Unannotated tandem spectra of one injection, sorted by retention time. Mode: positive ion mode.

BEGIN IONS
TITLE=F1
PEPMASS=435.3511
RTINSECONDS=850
113.0030 7
149.0233 8
169.0319 7
172.9933 5
193.0854 5
196.0605 5
304.0911 6
319.2664 14
362.3546 6
435.3506 100
END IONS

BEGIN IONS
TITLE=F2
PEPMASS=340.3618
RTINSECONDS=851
90.8689 10
97.0843 11
135.1200 11
164.1522 10
199.0022 10
213.1681 12
214.2316 20
322.8436 11
338.3441 21
340.3601 100
END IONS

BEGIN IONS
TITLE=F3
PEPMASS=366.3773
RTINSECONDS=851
171.0957 12
173.1069 10
186.1167 13
187.1250 100
188.1289 18
199.1265 8
200.1355 8
223.0990 10
327.2320 10
349.3380 6
END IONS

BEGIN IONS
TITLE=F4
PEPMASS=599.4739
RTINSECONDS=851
283.1837 15
294.3094 13
319.2298 78
319.2769 20
320.2304 38
337.1785 13
398.2227 13
597.4496 16
597.5140 18
599.4741 100
END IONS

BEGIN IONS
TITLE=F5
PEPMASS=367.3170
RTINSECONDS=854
171.0967 8
172.0996 11
173.1101 12
185.1103 8
186.1178 17
187.1261 100
188.1297 18
199.1271 6
328.2368 5
367.3177 53
END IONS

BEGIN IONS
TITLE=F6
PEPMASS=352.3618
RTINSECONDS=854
142.1289 4
168.1390 4
168.1803 4
173.1295 4
186.2339 4
187.1278 4
191.0811 4
199.1259 5
350.2960 4
352.3622 100
END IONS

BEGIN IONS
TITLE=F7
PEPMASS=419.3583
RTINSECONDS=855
99.0489 2
107.0888 2
125.0627 12
141.0567 9
153.0578 100
154.0616 15
155.0608 2
309.1964 2
365.2494 2
419.3590 13
END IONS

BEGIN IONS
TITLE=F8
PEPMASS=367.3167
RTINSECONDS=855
172.1047 16
173.1103 31
185.1108 12
186.1162 15
187.1253 100
188.1291 18
200.1341 9
327.2338 10
352.2881 8
367.3156 82
END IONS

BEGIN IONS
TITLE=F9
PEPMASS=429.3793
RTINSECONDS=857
149.0985 16
163.1154 22
165.0936 100
166.0975 12
177.0936 16
177.1320 8
191.1087 19
205.1252 17
219.1413 17
429.3792 16
END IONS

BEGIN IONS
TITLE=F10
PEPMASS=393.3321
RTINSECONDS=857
134.0991 45
186.1191 41
187.1262 84
212.1338 36
213.1423 28
215.1522 29
227.1534 31
268.1865 26
269.1998 27
393.3295 100
END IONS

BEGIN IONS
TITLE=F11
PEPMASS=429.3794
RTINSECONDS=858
137.0990 8
149.0988 13
163.1147 21
165.0934 100
166.0969 13
177.0947 15
191.1092 20
205.1259 16
219.1419 8
429.3792 14
END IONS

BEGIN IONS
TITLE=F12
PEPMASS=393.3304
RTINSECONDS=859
134.0986 57
185.1103 15
186.1159 21
187.1262 65
188.1303 19
199.1290 21
205.1937 16
212.1314 23
268.1833 16
393.3322 100
END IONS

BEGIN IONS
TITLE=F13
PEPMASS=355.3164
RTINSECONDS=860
174.1210 6
186.1185 13
187.1259 99
188.1292 18
199.1255 10
200.1362 9
213.1422 8
340.2927 12
353.3719 4
355.3157 100
END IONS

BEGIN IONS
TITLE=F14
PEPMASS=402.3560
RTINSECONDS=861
136.0529 39
137.0642 100
138.0710 34
149.0613 23
149.1010 27
163.0796 15
177.0938 48
178.0971 23
400.3604 15
402.3534 48
END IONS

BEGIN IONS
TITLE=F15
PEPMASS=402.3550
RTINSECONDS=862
109.0708 15
136.0561 34
137.0616 100
138.0708 33
149.1013 22
150.0703 15
177.0919 89
191.1021 14
382.3360 15
402.3588 36
END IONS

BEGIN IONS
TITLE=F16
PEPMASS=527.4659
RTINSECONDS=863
51.9138 6
105.0007 18
116.0461 6
134.0591 8
140.8876 6
160.0782 100
161.0810 11
205.0371 7
510.4285 8
511.4402 8
END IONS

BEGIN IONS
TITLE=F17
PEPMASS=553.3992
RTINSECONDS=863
119.0936 8
123.1229 10
171.2124 10
228.0763 8
262.2553 14
313.1863 100
314.1860 18
315.1930 8
551.3630 15
553.3961 33
END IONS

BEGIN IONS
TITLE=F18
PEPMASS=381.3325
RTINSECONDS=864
174.1197 12
186.1178 11
187.1256 92
188.1298 12
199.1276 6
200.1327 8
213.1421 11
366.3091 12
367.3154 7
381.3316 100
END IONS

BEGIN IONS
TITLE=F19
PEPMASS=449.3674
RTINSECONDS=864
145.0275 10
153.1281 9
187.0388 100
241.1242 9
318.1573 8
319.2680 14
320.2704 9
423.3805 8
447.3469 8
449.3703 25
END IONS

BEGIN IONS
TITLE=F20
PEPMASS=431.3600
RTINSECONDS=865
151.0781 42
163.1138 20
165.0565 18
165.0942 100
167.0735 97
177.0938 17
191.1094 20
193.0887 15
205.1254 16
207.1059 15
END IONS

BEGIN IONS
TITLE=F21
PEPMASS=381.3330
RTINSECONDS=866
174.1179 16
185.1125 8
186.1167 18
187.1259 90
188.1293 16
199.1276 7
200.1328 9
213.1428 12
366.3111 23
381.3328 100
END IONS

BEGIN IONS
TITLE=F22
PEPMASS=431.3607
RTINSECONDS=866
151.0783 21
163.1144 13
165.0576 15
165.0941 100
166.0977 12
167.0740 55
177.0945 18
191.1088 14
207.1063 14
431.3601 11
END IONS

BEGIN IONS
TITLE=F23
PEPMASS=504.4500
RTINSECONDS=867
151.0746 20
165.0565 20
165.0921 27
167.0733 100
177.1732 18
179.0771 23
207.1074 27
207.1550 20
431.3629 53
502.3499 19
END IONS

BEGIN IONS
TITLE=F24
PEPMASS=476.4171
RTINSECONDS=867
151.0781 30
165.0568 14
167.0732 100
179.0746 12
193.0887 19
203.1092 17
207.1052 19
221.1214 17
431.3599 59
432.3627 17
END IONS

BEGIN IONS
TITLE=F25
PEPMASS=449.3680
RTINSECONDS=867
133.0604 10
152.9834 11
162.0331 11
187.0387 100
203.1492 10
226.1806 9
312.2189 10
367.3360 11
447.2737 23
449.3649 11
END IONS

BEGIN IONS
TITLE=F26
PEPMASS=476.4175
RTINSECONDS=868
151.0791 21
165.0574 15
165.0942 12
167.0737 100
193.0890 14
203.1092 10
207.1058 21
221.1209 10
431.3596 54
432.3630 18
END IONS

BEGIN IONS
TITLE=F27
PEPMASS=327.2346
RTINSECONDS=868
98.9621 19
133.1039 15
202.8659 22
233.9028 27
243.8902 20
251.9354 16
282.3290 19
325.1561 17
325.2197 32
327.2353 100
END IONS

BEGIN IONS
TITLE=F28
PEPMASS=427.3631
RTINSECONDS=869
149.1004 12
151.0793 7
163.1145 14
165.0941 100
167.0709 15
175.1133 11
177.0941 10
191.1099 9
205.1240 11
219.1423 11
END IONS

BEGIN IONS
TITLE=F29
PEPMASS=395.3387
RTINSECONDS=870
107.0545 15
157.0175 20
158.9957 15
185.1143 14
224.1519 13
239.0699 14
243.2030 14
339.7133 16
393.2229 28
395.3356 100
END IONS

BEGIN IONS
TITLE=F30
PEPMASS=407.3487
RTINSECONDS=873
172.0997 16
187.1247 97
188.1488 16
199.1251 25
200.1273 18
213.1338 16
309.2281 16
311.1292 16
392.3317 16
407.3503 100
END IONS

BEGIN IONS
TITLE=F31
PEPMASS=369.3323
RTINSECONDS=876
174.1154 6
186.1200 8
187.1264 85
188.1295 16
199.1265 5
200.1339 9
213.1416 9
354.3050 11
355.3138 4
369.3320 100
END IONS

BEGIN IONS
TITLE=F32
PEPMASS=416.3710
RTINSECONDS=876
123.0863 6
135.0840 6
150.0706 24
151.0784 100
152.0830 19
163.1150 5
177.0922 6
191.1102 28
205.1222 4
416.3724 32
END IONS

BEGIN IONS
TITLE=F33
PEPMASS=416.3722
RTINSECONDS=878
123.0850 4
135.0859 6
150.0699 21
151.0781 100
152.0850 16
163.1206 4
164.0876 7
177.0943 6
191.1104 19
416.3724 27
END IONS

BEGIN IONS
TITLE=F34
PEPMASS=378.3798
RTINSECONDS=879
112.0789 8
133.9056 8
138.9529 8
155.0111 8
162.0459 8
185.1132 9
186.1179 9
187.1271 11
290.0127 8
378.3795 100
END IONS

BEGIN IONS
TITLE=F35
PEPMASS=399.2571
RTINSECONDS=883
105.0754 88
109.0691 65
133.1032 57
175.1484 76
205.2114 75
253.9715 59
289.0284 56
299.0476 51
369.3690 100
379.3247 54
END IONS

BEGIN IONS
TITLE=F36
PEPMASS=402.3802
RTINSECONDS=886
107.0893 21
121.1068 23
149.1344 21
162.1292 20
177.1643 18
201.1729 19
203.1774 18
369.3586 29
400.3551 23
402.3813 100
END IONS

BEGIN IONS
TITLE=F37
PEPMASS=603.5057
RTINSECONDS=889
121.1051 5
237.9402 5
265.1307 6
321.2435 100
321.3209 6
322.2523 10
325.2129 7
415.0295 6
601.4730 8
603.5051 85
END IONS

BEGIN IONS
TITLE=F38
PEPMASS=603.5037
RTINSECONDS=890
117.0784 5
173.1453 5
187.1303 6
203.1885 7
321.2441 78
321.3120 5
322.2491 17
325.2073 5
601.5156 7
603.5063 100
END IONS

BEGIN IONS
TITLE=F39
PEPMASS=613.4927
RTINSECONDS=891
106.0857 13
235.1460 14
239.1037 12
296.0106 14
319.2322 46
319.2708 17
320.2316 39
432.9973 11
588.6226 13
613.4935 100
END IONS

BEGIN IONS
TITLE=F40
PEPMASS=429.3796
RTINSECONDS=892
95.0875 13
135.1215 14
149.1002 11
163.1134 13
164.0850 12
165.0927 100
166.0949 16
173.1368 12
177.0952 23
205.1243 19
END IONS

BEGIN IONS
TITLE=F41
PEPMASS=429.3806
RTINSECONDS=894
149.0995 7
163.1137 13
164.0876 13
165.0944 100
166.0954 9
177.0939 15
191.1100 13
205.1240 18
219.1435 8
429.3797 12
END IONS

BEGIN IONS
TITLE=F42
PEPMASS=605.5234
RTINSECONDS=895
188.1981 6
321.2440 15
322.2531 11
323.2637 46
324.2664 11
560.3727 6
603.4338 7
603.4411 8
603.4990 19
605.5215 100
END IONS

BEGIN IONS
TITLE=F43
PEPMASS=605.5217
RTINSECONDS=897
303.3372 10
321.2482 16
322.2493 9
323.2610 45
324.2643 13
327.2410 13
602.4899 10
603.4235 10
603.5074 23
605.5237 100
END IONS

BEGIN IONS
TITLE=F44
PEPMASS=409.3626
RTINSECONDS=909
95.0890 16
109.0664 12
161.1327 11
186.1207 20
187.1244 92
198.7778 11
213.1440 20
394.3418 15
395.3385 17
409.3608 100
END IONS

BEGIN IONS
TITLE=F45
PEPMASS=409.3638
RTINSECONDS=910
109.1017 11
119.0890 9
185.1052 12
186.1196 9
187.1282 83
188.1280 28
215.0555 9
230.1730 9
242.0505 12
409.3627 100
END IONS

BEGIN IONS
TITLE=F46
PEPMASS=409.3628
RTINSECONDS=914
173.1100 7
174.1189 4
185.1090 5
186.1208 9
187.1255 64
188.1294 15
199.1283 6
213.1363 4
394.3356 12
409.3632 100
END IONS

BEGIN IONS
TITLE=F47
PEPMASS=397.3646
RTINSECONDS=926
173.0995 9
186.1176 16
187.1265 80
188.1297 27
228.0369 9
315.1643 10
379.1815 11
383.3384 9
395.3440 14
397.3634 100
END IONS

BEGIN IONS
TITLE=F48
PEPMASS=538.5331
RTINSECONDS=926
135.1207 7
198.8788 7
202.0336 7
247.2396 7
252.2718 18
253.2844 7
264.2738 100
265.2764 31
282.2824 20
535.3237 8
END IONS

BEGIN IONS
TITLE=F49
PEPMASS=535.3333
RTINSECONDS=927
72.0305 10
107.0869 10
204.9941 12
236.2777 10
252.2689 24
264.2724 100
264.3136 10
265.2773 12
282.2856 14
336.8062 9
END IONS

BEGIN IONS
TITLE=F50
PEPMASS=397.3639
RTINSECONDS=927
163.1579 6
175.1200 7
184.9879 6
186.1148 10
187.1263 50
188.1266 12
199.1279 9
382.3341 14
382.4360 9
397.3628 100
END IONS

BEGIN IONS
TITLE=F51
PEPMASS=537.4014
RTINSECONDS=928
109.1039 7
234.7402 5
236.2312 6
252.2717 25
264.2719 100
265.2757 42
282.2820 24
283.2894 6
520.5078 9
537.3998 8
END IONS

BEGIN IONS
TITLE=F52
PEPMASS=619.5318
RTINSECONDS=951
199.0265 8
207.0674 9
321.2395 14
322.2423 7
323.2601 40
324.2611 10
335.1713 9
337.1698 18
617.5170 31
619.5322 100
END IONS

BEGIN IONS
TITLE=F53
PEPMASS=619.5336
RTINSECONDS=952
187.0514 5
319.2687 5
321.2412 14
323.2584 44
324.2656 12
325.2628 5
337.1714 11
617.4323 5
617.5175 11
619.5331 100
END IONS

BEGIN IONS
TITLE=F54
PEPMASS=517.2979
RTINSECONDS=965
175.9753 34
177.9728 19
195.9847 18
244.0390 38
246.0392 29
311.0934 21
381.1530 27
489.5534 15
515.3538 32
517.2952 100
END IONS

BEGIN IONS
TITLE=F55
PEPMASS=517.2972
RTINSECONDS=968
145.0977 15
175.9752 48
177.9753 26
193.9837 14
244.0391 60
245.0408 14
246.0373 48
357.1917 15
515.3510 15
517.2945 100
END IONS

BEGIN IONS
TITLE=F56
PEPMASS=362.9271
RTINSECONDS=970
71.8879 12
90.9776 19
102.9748 11
158.9637 100
167.9956 11
183.1167 11
202.1383 13
206.9941 12
226.9502 39
285.2240 12
END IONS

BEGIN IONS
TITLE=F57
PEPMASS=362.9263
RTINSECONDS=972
90.9770 18
115.0401 11
158.9624 100
199.1172 11
201.1305 11
207.1055 12
226.9544 43
267.1434 12
361.1416 11
361.4027 12
END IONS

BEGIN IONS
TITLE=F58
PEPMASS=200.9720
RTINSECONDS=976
96.9387 100
97.9449 20
114.9507 27
128.9244 17
137.9616 24
138.9669 16
142.9332 31
155.9714 20
156.9843 17
178.9603 11
END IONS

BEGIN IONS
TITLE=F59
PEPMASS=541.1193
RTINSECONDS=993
190.8689 20
202.8716 35
208.8833 27
218.8628 22
246.8612 100
254.8830 21
264.8721 56
282.8835 75
318.8024 22
475.1025 24
END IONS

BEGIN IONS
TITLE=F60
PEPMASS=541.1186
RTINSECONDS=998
172.8636 23
206.8892 18
226.8917 27
236.8798 20
246.8619 100
254.8891 17
264.8741 67
282.8851 71
475.1099 28
493.1137 19
END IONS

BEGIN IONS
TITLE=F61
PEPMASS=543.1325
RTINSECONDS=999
200.8714 28
208.8825 29
218.8657 33
226.8935 30
246.8622 86
247.8630 31
254.8855 43
264.8745 100
282.8821 92
395.1893 30
END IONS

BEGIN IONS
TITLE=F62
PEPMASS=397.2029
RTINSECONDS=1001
192.8673 24
199.0047 19
210.8794 26
220.8651 61
228.8849 20
236.8803 20
238.8730 100
256.8847 73
332.8632 22
337.1805 25
END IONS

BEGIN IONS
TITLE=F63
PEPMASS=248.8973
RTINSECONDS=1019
97.0259 15
111.9672 18
115.9595 100
124.0871 20
133.9702 42
142.9760 15
167.9176 16
196.9362 18
223.9103 19
224.9272 24
END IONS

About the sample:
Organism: Homo sapiens
Instrument: maXis
Study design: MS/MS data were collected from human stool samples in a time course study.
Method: maXis instrument, MS/MS
Material: stool
Study: Human Stool Study from Human Stool
